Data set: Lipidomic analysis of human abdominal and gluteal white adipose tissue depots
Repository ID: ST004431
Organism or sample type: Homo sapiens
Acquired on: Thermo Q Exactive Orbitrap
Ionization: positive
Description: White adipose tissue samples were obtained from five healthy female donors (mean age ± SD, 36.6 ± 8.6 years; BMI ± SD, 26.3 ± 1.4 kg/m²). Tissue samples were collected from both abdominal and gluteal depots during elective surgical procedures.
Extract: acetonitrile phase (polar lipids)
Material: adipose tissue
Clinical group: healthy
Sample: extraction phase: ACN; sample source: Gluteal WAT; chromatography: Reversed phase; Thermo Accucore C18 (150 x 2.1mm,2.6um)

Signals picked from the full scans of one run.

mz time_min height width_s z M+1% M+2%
316.2120 0.76 1.2e8 8 - - -
300.1990 0.76 3.7e7 8 - - -
302.1965 0.76 9.2e6 8 - - -
346.2226 0.76 9.0e6 11 - - -
360.2382 0.76 8.9e6 8 - - -
441.3329 0.76 7.9e6 8 - - -
601.3966 0.76 3.7e6 13 - - -
557.3701 0.76 2.1e6 13 - - -
344.2278 0.76 8.6e5 8 - - -
274.2015 0.76 6.9e5 11 - - -
257.1627 0.80 3.9e8 8 1 15 1
273.1367 0.80 5.2e7 10 1 15 6
272.1860 0.80 1.2e7 11 - - -
437.1818 0.80 4.2e6 8 - - -
261.1310 0.80 3.7e6 13 - - -
298.1893 0.80 3.1e6 10 - - -
305.1575 0.80 2.5e6 13 - - -
268.1910 0.80 2.3e6 10 1 12 -
283.1757 0.80 6.5e5 11 - - -
491.3365 0.84 1.8e8 10 1 32 -
507.3106 0.84 5.5e6 10 - - -
337.1914 0.84 3.5e6 8 - - -
257.1485 0.84 1.8e6 10 - - -
273.1573 0.84 1.1e6 10 - - -
257.1741 0.84 1.1e6 10 - - -
430.9148 0.84 6.7e5 13 3 53 -
284.2201 0.84 6.7e5 13 - - -
251.1759 0.89 2.5e7 11 1 17 3
393.2518 0.89 2.1e6 11 1 16 -
713.4231 0.89 2.1e6 11 1 38 -
430.2443 0.89 1.8e6 13 1 20 -
357.2150 0.89 1.1e6 11 2 33 -
262.2189 0.89 8.5e5 11 - - -
273.1675 0.89 7.5e5 16 - - -
278.1520 0.89 6.6e5 11 - - -
390.1697 0.93 1.4e7 8 1 20 31
290.2504 0.97 2.9e6 11 1 17 -
261.1104 0.97 1.2e6 13 - - -
882.5693 0.97 9.4e5 18 1 57 13
262.2381 1.02 6.1e7 11 1 15 -
